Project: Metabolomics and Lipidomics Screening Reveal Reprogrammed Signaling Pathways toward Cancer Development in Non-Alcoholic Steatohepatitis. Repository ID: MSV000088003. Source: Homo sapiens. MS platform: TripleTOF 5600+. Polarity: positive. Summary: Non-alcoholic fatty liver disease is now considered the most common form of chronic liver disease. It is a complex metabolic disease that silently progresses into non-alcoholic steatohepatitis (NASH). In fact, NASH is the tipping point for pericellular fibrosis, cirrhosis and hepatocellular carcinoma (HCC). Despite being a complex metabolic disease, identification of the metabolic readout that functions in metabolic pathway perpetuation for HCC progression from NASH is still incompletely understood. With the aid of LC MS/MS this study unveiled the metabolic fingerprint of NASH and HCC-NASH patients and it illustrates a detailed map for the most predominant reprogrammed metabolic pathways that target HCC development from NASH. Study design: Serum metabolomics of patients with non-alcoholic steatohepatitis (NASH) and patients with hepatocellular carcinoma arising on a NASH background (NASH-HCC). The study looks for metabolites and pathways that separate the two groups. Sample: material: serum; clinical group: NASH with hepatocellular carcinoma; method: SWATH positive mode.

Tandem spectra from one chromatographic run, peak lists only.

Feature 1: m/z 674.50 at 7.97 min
<mz_array>332.139 354.121 370.096 445.252 574.295 641.900 642.395 645.335 646.334 649.891 650.395 650.894 652.814 653.311 656.387 660.872 661.380 664.367</mz_array>
<intensity_array>29 87 65 30 40 45 43 100 32 40 44 29 32 36 27 32 26 28</intensity_array>

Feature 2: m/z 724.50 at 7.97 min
<mz_array>187.070 242.077 370.095 371.114 389.131 445.250 446.154 446.252 543.164 561.178 574.294 575.299 632.308 645.330 646.335 647.333 690.230 708.250</mz_array>
<intensity_array>12 14 13 10 21 51 12 13 12 17 47 17 14 100 37 10 13 23</intensity_array>

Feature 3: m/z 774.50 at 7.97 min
<mz_array>645.331 752.310 752.812 753.312 753.816 754.307 755.316 755.818 758.415 763.302 763.803 764.303 768.854 769.350 769.850 771.356 771.785 772.323</mz_array>
<intensity_array>11 98 100 49 23 10 16 10 9 21 18 11 22 21 10 14 10 12</intensity_array>

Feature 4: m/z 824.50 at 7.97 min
<mz_array>445.254 574.295 645.335 646.338 758.418 759.421 759.850 760.352 770.837 808.837 809.339 809.841 810.341 810.839 819.831 820.329 820.834 821.336</mz_array>
<intensity_array>10 9 18 6 13 6 12 11 7 96 84 100 45 6 30 21 13 7</intensity_array>

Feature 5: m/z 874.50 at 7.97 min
<mz_array>752.317 752.820 808.831 809.801 850.790 852.526 854.490 857.335 857.790 858.287 859.294 860.497 863.506 864.499 865.462 865.773 866.490 869.283</mz_array>
<intensity_array>71 77 55 50 57 49 45 46 78 74 52 96 54 100 68 72 54 46</intensity_array>

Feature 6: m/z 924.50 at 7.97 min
<mz_array>808.830 809.337 809.836 819.820 820.333 827.807 828.318 905.476 906.478 907.517 908.456 908.541 909.487 911.634 915.507 919.558 920.479 921.544</mz_array>
<intensity_array>83 40 45 60 43 41 32 100 42 31 35 42 32 34 34 30 29 47</intensity_array>

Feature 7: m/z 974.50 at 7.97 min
<mz_array>733.332 733.833 734.343 951.066 951.396 952.400 952.493 953.428 953.509 953.854 954.185 954.517 959.540 960.557 961.499 967.528 971.557 972.552</mz_array>
<intensity_array>44 21 20 19 100 27 20 21 33 25 23 31 71 48 34 31 53 27</intensity_array>

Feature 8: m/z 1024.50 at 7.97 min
<mz_array>733.332 744.310 752.817 773.310 808.834 809.338 828.820 1001.549 1003.072 1003.555 1005.553 1015.596 1017.531 1019.570 1020.255 1020.513 1021.523 1022.503</mz_array>
<intensity_array>11 7 7 7 29 16 7 22 7 12 18 7 9 11 7 100 67 26</intensity_array>

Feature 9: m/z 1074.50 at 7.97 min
<mz_array>752.821 771.302 808.833 809.336 819.832 1054.174 1054.594 1055.069 1055.651 1056.522 1056.600 1058.464 1058.608 1060.671 1061.642 1067.490 1070.598 1071.614</mz_array>
<intensity_array>46 35 100 98 48 52 53 35 36 34 72 36 40 92 55 34 71 58</intensity_array>

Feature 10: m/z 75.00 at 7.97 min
<mz_array>53.003 53.038 55.054 56.051 58.023 59.050 60.048 61.035 63.995 69.043 70.061</mz_array>
<intensity_array>9 6 5 6 5 100 8 15 5 15 10</intensity_array>

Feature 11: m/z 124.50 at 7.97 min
<mz_array>58.066 59.050 59.073 65.040 69.070 70.066 72.082 73.065 77.039 79.054 83.058 91.055 114.093 117.058 118.087 119.092 121.031 122.082</mz_array>
<intensity_array>40 20 15 13 5 9 7 18 12 7 5 12 6 12 100 11 7 10</intensity_array>

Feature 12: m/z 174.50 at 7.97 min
<mz_array>55.054 77.039 84.960 91.053 93.064 96.065 105.069 115.052 128.048 133.066 135.043 135.098 138.063 146.061 149.024 152.070 152.131 162.112</mz_array>
<intensity_array>34 28 36 39 33 36 53 46 100 53 69 27 32 95 80 27 29 58</intensity_array>

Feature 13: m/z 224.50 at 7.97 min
<mz_array>125.061 129.070 130.050 134.061 149.023 152.071 159.066 165.056 177.129 188.072 195.089 196.133 205.159 209.166 217.103 219.070 219.175 220.185</mz_array>
<intensity_array>32 19 31 18 84 45 25 30 18 14 14 14 100 16 18 20 24 19</intensity_array>

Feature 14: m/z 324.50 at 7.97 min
<mz_array>231.057 232.058 245.108 288.150 289.151 294.124 314.129 315.132</mz_array>
<intensity_array>24 8 13 19 5 5 100 41</intensity_array>

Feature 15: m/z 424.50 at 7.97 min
<mz_array>133.084 149.029 227.047 295.100 332.140 351.019 352.049 384.077 386.211 402.227 404.173 406.061 407.169 409.186 411.227 415.250 416.240 421.184</mz_array>
<intensity_array>37 50 32 34 35 31 26 95 24 24 32 100 27 52 27 78 27 35</intensity_array>

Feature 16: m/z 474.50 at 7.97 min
<mz_array>89.059 103.037 133.085 147.066 177.112 221.137 265.162 341.019 422.033 445.119 445.245 453.208 454.286 455.246 459.279 460.283 461.288 466.022</mz_array>
<intensity_array>19 6 38 5 19 8 5 6 11 6 11 11 6 9 100 38 9 13</intensity_array>

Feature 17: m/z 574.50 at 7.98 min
<mz_array>89.060 133.086 177.112 261.133 305.158 324.058 396.045 499.274 543.301 544.305 545.306 555.054 560.326 561.333 562.333 565.284 566.288 567.292</mz_array>
<intensity_array>6 14 6 6 7 9 17 6 100 40 12 9 83 36 12 94 28 9</intensity_array>

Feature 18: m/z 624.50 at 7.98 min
<mz_array>355.066 431.150 445.248 574.294 601.274 603.791 604.299 604.796 605.335 609.304 610.180 610.352 611.183 611.358 614.779 615.283 616.292 622.769</mz_array>
<intensity_array>19 16 34 39 15 100 88 33 34 17 19 45 15 17 33 44 19 28</intensity_array>

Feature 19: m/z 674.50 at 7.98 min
<mz_array>354.122 370.094 445.255 574.289 641.893 642.391 645.331 646.341 649.376 649.894 650.394 650.908 652.818 653.325 653.386 661.388 664.367 666.377</mz_array>
<intensity_array>90 57 39 45 52 49 100 41 35 48 52 30 49 29 29 33 38 35</intensity_array>

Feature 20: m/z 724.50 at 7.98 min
<mz_array>187.070 242.078 389.131 445.251 446.148 446.255 543.165 561.177 574.293 575.298 632.302 632.802 645.328 646.336 690.232 705.416 708.255 709.244</mz_array>
<intensity_array>11 14 19 51 12 11 14 17 49 17 14 10 100 35 15 11 23 10</intensity_array>

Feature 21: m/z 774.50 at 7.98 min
<mz_array>645.331 752.312 752.814 753.314 753.817 755.311 755.814 763.306 763.806 764.305 768.856 769.356 769.854 771.348 771.795</mz_array>
<intensity_array>4 46 100 21 9 7 5 12 11 5 9 9 5 12 6</intensity_array>

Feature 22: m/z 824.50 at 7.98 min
<mz_array>445.255 574.296 645.334 646.338 758.418 759.849 760.353 760.846 771.337 808.835 809.338 809.842 810.341 810.839 819.829 820.332 820.830 821.327</mz_array>
<intensity_array>8 7 14 5 9 7 7 5 5 72 100 69 17 5 22 20 10 5</intensity_array>

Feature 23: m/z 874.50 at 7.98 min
<mz_array>752.321 752.815 753.322 850.802 857.790 858.286 858.468 858.786 860.497 860.804 861.501 863.447 864.491 865.463 865.794 866.291 868.779 869.265</mz_array>
<intensity_array>66 48 38 56 99 51 40 41 60 48 42 40 100 41 40 40 46 38</intensity_array>

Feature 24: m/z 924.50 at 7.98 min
<mz_array>808.836 809.330 819.825 820.328 820.824 827.812 828.312 830.794 902.499 905.495 906.497 907.560 908.380 908.551 910.003 915.517 916.537 917.243</mz_array>
<intensity_array>24 32 39 31 22 32 22 24 24 100 46 43 21 36 35 22 24 21</intensity_array>

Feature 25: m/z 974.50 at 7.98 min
<mz_array>950.593 951.398 952.392 952.468 953.506 954.180 954.527 959.549 960.563 961.512 965.553 967.174 967.836 968.181 969.557 970.538 971.550 972.559</mz_array>
<intensity_array>26 100 29 29 62 35 29 71 32 31 23 44 26 26 24 28 71 48</intensity_array>

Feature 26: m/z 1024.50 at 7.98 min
<mz_array>733.339 733.842 808.837 809.333 838.801 1001.575 1003.554 1005.540 1006.564 1007.554 1008.198 1009.530 1016.600 1016.847 1019.589 1020.523 1021.511 1022.518</mz_array>
<intensity_array>7 7 16 15 7 11 17 17 10 8 7 10 7 6 13 100 69 17</intensity_array>

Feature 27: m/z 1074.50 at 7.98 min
<mz_array>752.314 808.837 809.343 819.836 828.336 1055.609 1056.597 1057.604 1058.562 1060.668 1061.673 1062.516 1063.421 1069.636 1070.613 1071.619 1072.317 1072.623</mz_array>
<intensity_array>30 66 63 43 35 38 92 52 37 66 34 39 36 29 100 53 30 35</intensity_array>

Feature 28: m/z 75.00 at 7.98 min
<mz_array>53.000 53.037 55.053 56.048 58.063 59.049 60.047 60.080 61.037 65.041 69.042 72.079</mz_array>
<intensity_array>15 5 4 7 7 100 12 6 24 5 15 10</intensity_array>

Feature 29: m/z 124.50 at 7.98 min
<mz_array>58.066 59.048 59.072 61.034 65.040 69.070 70.066 73.065 77.040 84.047 91.055 114.064 116.067 117.060 118.086 119.089 121.030 122.096</mz_array>
<intensity_array>98 15 35 9 21 8 20 13 16 12 26 9 8 13 100 9 14 10</intensity_array>

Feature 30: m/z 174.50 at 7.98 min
<mz_array>84.959 91.053 93.062 117.067 118.063 128.048 129.049 130.064 134.056 135.042 138.068 146.059 149.021 159.087 162.111 163.038 163.118 170.094</mz_array>
<intensity_array>27 26 30 36 27 67 34 26 28 41 29 84 85 27 100 25 30 39</intensity_array>
